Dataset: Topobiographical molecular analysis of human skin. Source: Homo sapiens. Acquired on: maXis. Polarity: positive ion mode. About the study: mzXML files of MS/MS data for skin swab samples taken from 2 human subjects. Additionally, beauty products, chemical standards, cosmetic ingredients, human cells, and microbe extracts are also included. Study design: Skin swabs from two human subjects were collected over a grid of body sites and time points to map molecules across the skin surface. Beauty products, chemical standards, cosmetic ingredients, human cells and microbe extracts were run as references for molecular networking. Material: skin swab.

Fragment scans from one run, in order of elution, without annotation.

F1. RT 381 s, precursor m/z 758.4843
115.080/0.03
131.069/0.03
133.086/0.07
171.138/0.03
207.125/0.03
211.205/0.04
219.121/0.03
255.232/1.00
256.235/0.11
348.165/0.03
349.181/0.05
357.217/0.03
419.221/0.03
437.238/0.03
481.257/0.03
525.288/0.06
597.284/0.03
647.430/0.03
662.237/0.03
683.400/0.03
691.410/0.04
694.438/0.03
716.416/0.05
716.924/0.07
746.985/0.04
754.490/0.03
754.900/0.03
755.418/0.04
755.494/0.39
755.995/0.30
756.432/0.04
756.498/0.12

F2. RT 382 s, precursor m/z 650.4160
99.047/0.09
133.086/0.21
139.077/0.08
155.071/0.09
155.100/0.08
171.138/0.17
188.112/0.10
190.042/0.08
199.096/0.08
221.145/0.13
232.124/0.11
243.119/0.13
255.232/1.00
256.236/0.18
265.166/0.11
271.152/0.08
283.178/0.16
283.276/0.09
297.943/0.08
298.737/0.08
320.753/0.10
324.223/0.08
339.253/0.09
377.223/0.12
455.255/0.09
468.277/0.08
600.934/0.09
614.293/0.08
639.395/0.16
639.891/0.15
640.414/0.23
641.414/0.14
641.850/0.09
646.948/0.11
647.384/0.14
647.896/0.15

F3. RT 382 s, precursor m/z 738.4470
109.069/0.08
133.085/0.10
171.134/0.12
172.146/0.06
177.113/0.10
200.099/0.06
201.113/0.10
211.205/0.08
227.199/0.08
249.058/0.06
255.231/0.87
256.236/0.26
257.241/0.06
410.280/0.06
437.243/0.10
515.350/0.08
525.294/0.13
568.183/0.06
575.772/0.06
632.016/0.06
672.453/0.06
676.879/0.08
683.443/0.06
694.459/0.06
713.937/0.06
722.852/0.07
726.456/0.06
727.444/0.10
734.485/0.13
734.970/0.10
735.428/0.16
735.958/0.84
736.458/0.72
738.438/1.00

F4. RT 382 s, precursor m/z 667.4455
157.085/0.08
171.138/0.23
199.163/0.08
222.135/0.08
243.130/0.08
247.123/0.08
255.106/0.09
255.231/0.74
256.233/0.13
331.170/0.09
341.156/0.09
371.162/0.08
375.199/0.08
387.279/0.08
510.817/0.08
540.849/0.08
553.948/0.10
604.346/0.09
612.255/0.09
625.878/0.08
638.304/0.08
638.967/0.08
647.433/0.17
658.927/0.23
659.424/0.19
659.483/0.10
661.286/0.13
661.411/0.27
661.897/0.12
662.414/0.12
664.740/0.08
664.856/0.08
665.418/0.17
667.447/1.00

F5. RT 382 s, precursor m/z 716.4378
97.067/0.05
124.083/0.07
133.089/0.08
166.089/0.05
171.141/0.09
188.131/0.05
195.127/0.05
255.232/0.75
256.234/0.19
305.155/0.05
393.213/0.07
401.205/0.06
420.246/0.05
430.807/0.05
487.258/0.05
531.765/0.06
555.296/0.05
558.252/0.06
637.822/0.05
698.299/0.06
705.341/0.05
705.445/0.11
705.939/0.09
712.387/0.05
712.485/0.12
712.920/0.06
712.962/0.07
713.417/0.17
713.946/0.62
714.447/0.50
716.430/1.00

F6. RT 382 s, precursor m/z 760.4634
109.101/0.07
133.087/0.09
166.089/0.06
171.136/0.09
255.231/1.00
256.237/0.10
258.240/0.07
261.136/0.08
393.207/0.12
414.264/0.05
433.191/0.05
483.255/0.06
553.223/0.07
583.262/0.07
691.406/0.08
692.464/0.08
694.454/0.12
716.428/0.06
725.420/0.06
735.480/0.07
738.431/0.07
749.446/0.06
749.963/0.06
750.974/0.05
756.105/0.06
756.494/0.18
756.608/0.06
756.983/0.10
757.448/0.16
757.510/0.09
757.969/0.62
758.063/0.08
758.418/0.10
758.477/0.53
758.917/0.13
760.460/0.81

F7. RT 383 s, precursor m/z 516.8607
133.086/0.35
211.215/0.21
217.045/0.19
221.144/0.32
225.186/0.23
239.153/0.35
252.161/0.20
255.234/0.22
256.241/0.26
261.127/0.21
271.270/0.20
272.282/0.21
279.116/0.20
287.181/0.27
287.876/0.19
398.244/0.21
417.236/0.21
493.139/0.20
493.285/0.26
506.367/0.36
508.343/0.41
508.843/0.32
509.339/0.42
513.424/0.39
513.878/0.23
513.996/0.22
514.382/1.00
514.423/0.23
514.883/0.32
515.283/0.25
516.854/0.78

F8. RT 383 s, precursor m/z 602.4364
103.077/0.07
111.045/0.06
133.085/0.09
134.086/0.06
159.102/0.06
161.120/0.06
222.014/0.06
255.233/0.22
287.148/0.05
287.205/0.08
415.247/0.06
476.205/0.06
507.574/0.06
519.074/0.06
520.334/0.07
578.677/0.06
583.441/0.07
585.363/0.06
592.906/0.06
593.391/0.11
593.910/0.18
594.424/0.06
595.365/0.13
596.354/0.06
596.387/0.14
598.121/0.05
599.980/0.07
600.043/0.13
600.379/0.06
600.468/1.00

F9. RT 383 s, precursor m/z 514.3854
102.068/0.06
133.087/0.20
226.836/0.07
232.134/0.09
254.142/0.07
255.230/0.09
274.162/0.07
290.221/0.06
317.712/0.07
323.905/0.07
339.722/0.08
374.768/0.07
406.243/0.11
469.664/0.08
477.855/0.07
481.289/0.07
495.392/0.18
496.394/0.11
497.262/0.08
505.865/0.25
505.974/0.08
506.358/0.18
506.866/0.06
507.368/0.07
508.349/0.14
508.379/0.13
508.820/0.08
508.858/0.07
511.330/0.08
512.288/0.07
512.333/0.08
512.414/1.00
512.612/0.08

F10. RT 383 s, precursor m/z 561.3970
133.089/0.07
177.114/0.07
199.127/0.07
243.151/0.08
255.229/0.16
317.705/0.07
320.006/0.07
320.692/0.07
320.746/0.08
331.158/0.07
375.194/0.06
391.186/0.07
430.093/0.07
434.811/0.07
437.244/0.07
461.265/0.07
472.811/0.08
514.284/0.08
521.900/0.07
541.178/0.08
549.004/0.07
549.892/0.10
550.383/0.14
550.894/0.11
552.367/0.11
552.871/0.16
553.312/0.07
553.433/0.07
557.620/0.08
557.670/0.07
558.402/0.39
558.586/0.07
558.899/0.40
559.408/0.16
559.872/0.11
561.396/1.00

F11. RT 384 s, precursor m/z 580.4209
122.065/0.05
133.087/0.06
156.077/0.05
175.928/0.05
177.112/0.08
255.229/0.13
261.136/0.05
265.165/0.06
296.189/0.06
439.228/0.06
480.793/0.05
542.844/0.09
567.345/0.06
570.872/0.07
571.374/0.09
571.900/0.25
572.405/0.13
572.917/0.09
573.013/0.05
573.408/0.06
574.375/0.08
574.874/0.06
575.557/0.07
575.875/0.05
577.379/0.07
578.339/0.09
578.376/0.10
578.858/0.09
580.417/1.00

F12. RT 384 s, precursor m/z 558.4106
99.113/0.07
117.087/0.08
131.071/0.07
133.087/0.17
136.110/0.07
166.094/0.10
255.231/0.13
309.190/0.07
315.286/0.08
375.202/0.07
375.862/0.07
382.828/0.07
462.269/0.07
497.262/0.07
536.627/0.08
536.866/0.07
539.426/0.08
547.449/0.07
549.888/0.24
550.020/0.08
550.385/0.23
550.836/0.07
550.886/0.13
552.368/0.17
552.869/0.10
555.690/0.07
556.013/0.09
556.055/0.08
556.372/0.12
556.441/1.00
558.404/0.54

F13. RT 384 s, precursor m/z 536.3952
95.083/0.08
111.074/0.09
133.086/0.26
177.112/0.09
221.141/0.10
227.196/0.15
255.228/0.09
274.188/0.09
301.706/0.09
315.291/0.07
327.205/0.08
339.726/0.09
410.989/0.08
428.794/0.09
433.286/0.09
436.769/0.10
507.268/0.07
515.808/0.08
519.282/0.09
526.310/0.08
527.876/0.21
527.980/0.08
528.369/0.25
528.881/0.12
530.349/0.13
530.863/0.08
533.339/0.24
533.674/0.08
534.032/0.10
534.331/0.12
534.375/0.09
536.389/1.00

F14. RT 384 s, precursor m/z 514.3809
124.079/0.07
133.090/0.33
134.093/0.08
169.190/0.08
195.133/0.11
214.029/0.08
255.235/0.13
309.186/0.16
321.130/0.10
327.206/0.08
414.758/0.08
415.264/0.14
419.218/0.08
451.932/0.08
470.737/0.08
471.371/0.09
477.442/0.08
495.391/0.36
496.203/0.08
497.346/0.08
497.861/0.08
500.655/0.10
505.654/0.10
505.868/0.34
506.043/0.08
506.368/0.36
508.346/0.26
509.089/0.08
512.417/0.99
512.486/0.10
512.851/0.08
514.379/1.00

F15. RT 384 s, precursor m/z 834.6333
133.084/0.98
228.209/0.48
240.150/0.48
277.063/0.48
283.172/0.52
287.146/0.57
397.241/0.52
434.707/0.48
451.513/0.45
473.761/0.45
481.268/0.52
525.277/0.33
536.981/0.45
561.399/0.50
601.183/0.50
780.333/0.50
790.323/0.45
796.977/0.67
811.421/0.52
817.589/1.00
818.595/0.60
822.907/0.50
832.035/0.52
832.310/0.45
832.442/0.45

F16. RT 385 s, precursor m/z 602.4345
133.086/0.24
155.100/0.10
177.104/0.10
221.144/0.09
227.204/0.10
257.133/0.10
261.130/0.14
291.153/0.10
301.271/0.11
304.143/0.13
359.844/0.09
425.225/0.10
451.982/0.11
461.842/0.12
570.328/0.16
576.287/0.10
584.457/0.13
585.031/0.12
593.915/0.17
594.425/0.13
595.066/0.09
595.362/0.09
595.876/0.09
595.910/0.10
597.318/0.10
597.722/0.09
599.380/0.13
600.386/0.12
600.467/0.83
600.900/0.16
602.427/1.00

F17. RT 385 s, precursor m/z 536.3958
102.068/0.06
133.086/0.09
183.201/0.05
243.151/0.06
246.898/0.05
254.148/0.06
257.183/0.06
294.853/0.06
298.735/0.06
320.176/0.07
320.692/0.05
334.415/0.06
364.786/0.06
371.235/0.05
381.195/0.07
436.784/0.06
439.753/0.05
451.729/0.06
469.848/0.06
503.310/0.05
511.231/0.06
525.065/0.06
527.878/0.55
528.377/0.16
528.880/0.14
528.990/0.06
530.354/0.16
533.812/0.06
534.060/0.06
534.370/0.07
534.846/0.06
536.391/1.00

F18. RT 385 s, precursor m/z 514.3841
124.079/0.08
133.086/0.15
177.110/0.07
199.127/0.07
227.206/0.06
256.276/0.10
286.100/0.08
320.183/0.07
333.185/0.10
342.767/0.07
386.798/0.07
414.763/0.23
417.241/0.07
457.196/0.07
472.278/0.08
495.391/0.16
496.385/0.11
505.865/0.48
505.934/0.07
506.368/0.41
506.860/0.11
507.323/0.07
507.869/0.15
508.340/0.11
508.840/0.09
509.331/0.07
512.297/0.07
512.342/0.07
512.415/0.38
514.378/1.00

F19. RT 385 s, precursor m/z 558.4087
133.085/0.19
144.077/0.09
164.104/0.10
177.113/0.13
188.101/0.09
227.210/0.08
255.228/0.13
269.249/0.07
286.854/0.07
327.204/0.08
340.188/0.07
360.051/0.07
371.221/0.07
464.468/0.07
470.819/0.08
477.759/0.07
538.327/0.07
544.331/0.08
549.368/0.08
549.888/0.44
550.389/0.75
550.902/0.09
551.668/0.07
552.306/0.09
552.368/0.19
552.863/0.07
555.352/0.14
555.694/0.08
555.994/0.07
556.275/0.08
556.332/0.08
556.381/0.07
556.440/0.67
558.402/1.00

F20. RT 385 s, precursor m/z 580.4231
133.088/0.20
177.111/0.07
221.142/0.07
227.198/0.07
243.148/0.05
255.230/0.10
265.164/0.05
284.147/0.06
342.767/0.07
393.205/0.06
411.275/0.07
424.450/0.05
426.218/0.05
480.793/0.05
482.298/0.07
562.836/0.05
566.980/0.07
570.871/0.05
571.353/0.05
571.904/0.15
572.171/0.05
572.409/0.21
572.907/0.05
573.400/0.07
573.846/0.05
574.381/0.06
575.362/0.06
575.400/0.06
575.705/0.08
577.897/0.05
578.056/0.07
578.265/0.06
580.416/1.00

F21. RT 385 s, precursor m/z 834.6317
102.070/0.88
118.094/0.68
133.087/0.68
227.192/0.71
253.150/0.56
271.259/0.56
278.093/0.65
283.270/0.53
317.294/0.65
474.272/0.56
604.834/0.76
711.426/0.56
714.882/0.65
760.325/0.62
768.493/0.65
791.833/0.65
811.750/0.62
817.583/1.00
817.646/0.65
818.589/0.91
831.008/0.65
831.506/0.38
832.597/0.65

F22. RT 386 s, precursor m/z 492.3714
89.056/0.12
113.137/0.16
133.087/0.31
177.113/0.20
181.194/0.12
188.109/0.13
287.198/0.15
305.173/0.12
325.868/0.13
339.718/0.14
342.767/0.12
343.253/0.12
371.239/0.12
375.189/0.13
376.197/0.18
380.866/0.14
384.245/0.13
384.739/0.13
385.231/0.14
392.753/0.12
395.725/0.13
401.747/0.14
432.926/0.12
475.322/0.14
475.359/0.12
483.851/1.00
483.949/0.13
484.352/0.87
484.857/0.30
485.320/0.15
486.325/0.53
486.827/0.50

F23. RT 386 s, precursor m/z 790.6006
133.087/0.52
177.114/0.27
186.882/0.26
207.117/0.29
227.202/0.26
265.169/0.34
269.246/0.29
281.251/0.30
283.261/0.35
305.166/0.25
344.957/0.25
441.276/0.43
503.189/0.29
520.088/0.27
645.320/0.26
687.664/0.25
705.040/0.25
730.075/0.32
734.999/0.25
739.436/0.34
756.564/0.23
758.041/0.26
766.929/0.29
773.558/1.00
773.631/0.26
774.573/0.39
782.996/0.25
784.448/0.25
787.984/0.27
788.401/0.19
788.440/0.26
788.485/0.25
788.554/0.17

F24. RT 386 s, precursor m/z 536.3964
124.081/0.03
133.084/0.06
183.210/0.05
221.141/0.03
234.934/0.03
241.214/0.03
316.299/0.03
333.187/0.03
337.100/0.03
369.158/0.03
375.193/0.03
392.744/0.03
410.296/0.03
428.264/0.03
436.773/0.04
437.280/0.03
484.860/0.03
487.863/0.03
492.838/0.03
505.877/0.03
506.893/0.03
511.145/0.03
512.976/0.03
527.879/0.31
528.377/0.17
528.879/0.09
530.354/0.11
530.864/0.06
534.354/0.03
536.390/1.00

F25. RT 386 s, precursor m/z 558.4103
102.071/0.48
118.981/0.25
133.086/0.64
142.122/0.22
177.111/0.50
206.085/0.28
230.153/0.26
261.123/0.25
265.164/0.35
309.190/0.22
314.203/0.25
367.773/0.25
401.998/0.25
420.234/0.26
450.286/0.22
461.266/0.22
480.849/0.23
549.888/0.58
550.394/1.00
550.893/0.29
551.396/0.27
551.839/0.22
552.860/0.24
553.865/0.24
555.330/0.26
555.380/0.34
555.413/0.23
556.031/0.22
556.445/0.80
556.646/0.27
556.749/0.22

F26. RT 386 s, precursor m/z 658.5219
132.045/0.28
133.090/0.20
134.089/0.31
149.059/0.29
177.119/0.25
178.110/0.27
183.209/0.29
221.136/0.35
227.208/0.19
255.233/0.47
263.135/0.25
287.147/0.23
309.188/0.35
343.267/0.25
353.213/0.22
376.995/0.35
389.913/0.25
459.275/0.29
516.793/0.23
519.839/0.23
537.225/0.23
546.356/0.27
590.279/0.23
591.347/0.27
595.017/0.29
612.009/0.24
627.393/0.28
641.475/1.00
642.486/0.25
656.494/0.42

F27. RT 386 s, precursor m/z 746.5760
133.084/0.59
141.065/0.73
255.240/0.56
256.234/0.71
283.262/0.71
316.285/0.56
397.245/0.62
434.300/0.71
442.083/0.59
545.400/0.47
548.340/0.53
559.840/0.62
716.180/0.76
727.547/0.56
729.541/1.00
730.548/0.76
731.544/0.73
743.930/0.62
744.564/0.59
744.943/0.59

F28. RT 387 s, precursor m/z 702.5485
127.071/0.59
133.087/0.77
146.019/0.50
177.110/0.50
221.136/0.70
227.194/0.36
235.066/0.43
255.234/0.34
256.171/0.43
265.151/0.34
270.253/0.48
315.285/0.34
354.220/0.43
371.185/0.50
401.193/0.45
403.303/0.43
421.347/0.48
459.264/0.43
503.301/0.32
568.795/0.52
576.788/0.48
641.487/0.48
659.396/0.45
666.696/0.50
683.167/0.61
685.034/0.48
685.509/1.00
686.516/0.75
699.955/0.43
700.527/0.57
700.547/0.80

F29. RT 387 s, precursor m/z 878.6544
133.084/0.64
161.006/0.58
177.110/0.58
179.131/0.58
221.141/0.82
227.205/0.55
283.271/0.64
309.197/0.52
316.299/0.58
369.024/0.61
405.185/0.70
546.379/0.82
713.294/0.61
754.126/0.64
794.537/0.58
817.367/0.61
817.708/0.61
835.473/0.58
851.444/0.58
861.620/1.00
862.591/0.45
872.562/0.76
875.594/0.42

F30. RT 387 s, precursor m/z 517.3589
133.084/0.11
176.100/0.10
199.121/0.14
221.136/0.15
241.217/0.10
243.160/0.10
290.235/0.11
298.166/0.08
323.235/0.12
406.245/0.08
406.732/0.08
414.758/0.09
415.260/0.08
415.340/0.08
417.247/0.17
424.778/0.09
498.362/0.13
505.864/0.35
506.370/0.39
506.863/0.22
507.375/0.14
508.342/0.46
508.842/0.34
509.343/0.15
514.376/0.64
514.815/0.12
514.880/1.00
515.378/0.41
517.360/0.95

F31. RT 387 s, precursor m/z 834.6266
117.093/0.03
133.088/0.06
177.111/0.03
221.151/0.03
227.200/0.02
228.203/0.03
239.232/0.03
265.164/0.03
269.249/0.04
315.289/0.04
395.230/0.03
437.243/0.03
440.942/0.03
442.289/0.02
459.946/0.03
479.799/0.03
520.211/0.03
537.705/0.03
542.760/0.03
597.707/0.03
679.384/0.02
745.709/0.03
764.942/0.03
787.921/0.03
806.388/0.03
811.772/0.03
817.596/0.09
818.602/0.04
819.562/0.03
820.588/0.02
821.596/0.03
822.086/0.03
825.104/0.03
826.330/0.02
831.559/0.05
834.616/1.00

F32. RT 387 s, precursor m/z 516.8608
102.071/0.06
113.135/0.06
124.078/0.07
133.089/0.13
155.103/0.09
177.111/0.14
243.149/0.08
265.171/0.07
271.259/0.05
315.286/0.06
362.806/0.05
367.262/0.10
406.255/0.08
417.731/0.09
428.258/0.10
456.758/0.06
505.864/0.46
506.364/0.29
506.865/0.16
507.358/0.07
508.343/0.24
508.841/0.23
509.341/0.15
509.838/0.05
511.325/0.06
514.378/1.00
514.876/0.39
516.854/0.83

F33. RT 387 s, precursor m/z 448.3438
102.068/0.11
117.089/0.11
133.085/0.18
161.064/0.10
177.112/0.11
188.104/0.11
232.127/0.18
241.220/0.11
254.138/0.11
266.945/0.10
271.269/0.10
277.096/0.11
321.248/0.12
345.248/0.14
348.723/0.22
351.201/0.27
351.697/0.18
364.782/0.10
416.253/0.10
424.836/0.11
428.766/0.10
431.305/0.20
432.037/0.12
439.699/0.10
439.823/1.00
439.962/0.12
440.325/0.55
440.832/0.65
441.824/0.11
442.302/0.68
442.802/0.32
443.294/0.11
443.801/0.13
446.302/0.12

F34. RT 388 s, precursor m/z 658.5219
133.085/0.38
177.111/0.40
178.116/0.38
221.142/0.73
223.156/0.30
241.130/0.36
284.177/0.49
328.958/0.30
329.207/0.32
335.099/0.30
459.286/0.35
480.919/0.32
604.228/0.43
611.679/0.35
613.574/0.33
619.745/0.38
627.411/0.24
640.014/0.29
641.484/1.00
642.484/0.76
642.538/0.30
656.497/0.60
656.902/0.30

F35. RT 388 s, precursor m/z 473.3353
133.085/0.33
164.101/0.11
177.114/0.30
188.101/0.11
232.126/0.19
234.146/0.11
243.149/0.19
254.144/0.11
287.175/0.16
290.225/0.11
315.280/0.11
321.264/0.11
362.225/0.40
370.734/0.12
371.238/0.17
373.215/0.14
384.241/0.21
384.742/0.15
397.245/0.13
428.272/0.11
453.319/0.14
461.839/0.78
462.343/0.51
462.837/0.15
464.315/1.00
464.818/0.32
465.317/0.24
470.297/0.10
470.351/0.48
470.853/0.48
471.246/0.11
471.355/0.43
473.336/0.84

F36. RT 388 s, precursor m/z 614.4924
102.068/0.07
113.132/0.07
133.086/0.08
145.019/0.11
175.088/0.06
177.111/0.14
181.033/0.06
195.019/0.07
205.023/0.07
221.136/0.12
230.159/0.07
231.165/0.08
255.234/0.09
283.176/0.07
294.842/0.07
306.153/0.07
310.807/0.06
327.888/0.06
372.105/0.07
378.928/0.08
414.098/0.07
415.259/0.12
449.791/0.06
491.251/0.06
509.389/0.06
533.793/0.06
573.622/0.08
574.089/0.06
580.298/0.07
582.358/0.08
583.997/0.07
597.455/0.30
597.551/0.06
598.464/0.16
599.456/0.10
614.486/1.00

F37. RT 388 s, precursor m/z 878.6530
97.102/0.03
117.092/0.02
133.087/0.02
161.122/0.02
175.130/0.02
177.113/0.04
205.147/0.02
227.207/0.01
227.243/0.02
339.096/0.02
409.217/0.02
553.610/0.02
559.088/0.02
604.834/0.02
641.461/0.02
655.684/0.02
679.408/0.01
747.611/0.02
777.165/0.02
794.201/0.02
802.937/0.02
825.590/0.02
838.591/0.02
839.472/0.02
861.622/0.05
862.613/0.03
863.608/0.04
870.665/0.01
876.563/0.01
876.649/0.02
878.643/1.00

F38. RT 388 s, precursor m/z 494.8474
127.145/0.12
133.087/0.22
146.091/0.06
177.113/0.08
183.213/0.10
199.130/0.07
243.147/0.10
254.144/0.07
255.224/0.09
265.168/0.12
279.202/0.07
297.199/0.06
377.324/0.07
384.221/0.06
392.745/0.17
393.252/0.13
395.221/0.11
397.239/0.07
482.835/0.06
483.849/0.63
484.353/0.39
484.858/0.22
485.351/0.10
486.324/0.56
486.831/0.27
487.336/0.21
487.833/0.08
490.348/0.07
492.252/0.08
492.364/0.39
492.415/0.06
492.864/0.44
494.842/1.00

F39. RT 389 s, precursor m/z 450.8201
133.086/0.20
143.091/0.13
177.114/0.17
199.121/0.20
205.088/0.12
218.100/0.12
221.135/0.19
254.144/0.18
287.174/0.12
296.689/0.12
340.219/0.18
340.708/0.15
343.772/0.11
349.220/0.12
351.201/0.27
353.225/0.11
362.221/0.20
362.734/0.17
420.810/0.12
431.314/0.27
439.824/1.00
440.328/0.70
440.829/0.21
441.341/0.12
442.300/0.81
442.804/0.42
443.302/0.19
448.339/0.34
448.838/0.53

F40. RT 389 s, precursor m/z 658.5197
133.083/0.34
135.103/0.18
151.095/0.15
177.113/0.14
208.054/0.15
216.102/0.15
221.138/0.19
227.204/0.15
228.209/0.18
255.236/0.23
256.241/0.15
266.169/0.19
270.252/0.15
271.258/0.13
271.282/0.18
309.199/0.13
316.285/0.16
353.223/0.18
435.760/0.21
443.283/0.18
459.286/0.23
474.661/0.15
505.712/0.15
512.261/0.16
531.114/0.18
531.352/0.18
553.447/0.18
572.737/0.15
582.369/0.16
617.806/0.15
632.845/0.23
639.459/0.21
640.025/0.18
641.483/1.00
642.494/0.50
656.496/0.27
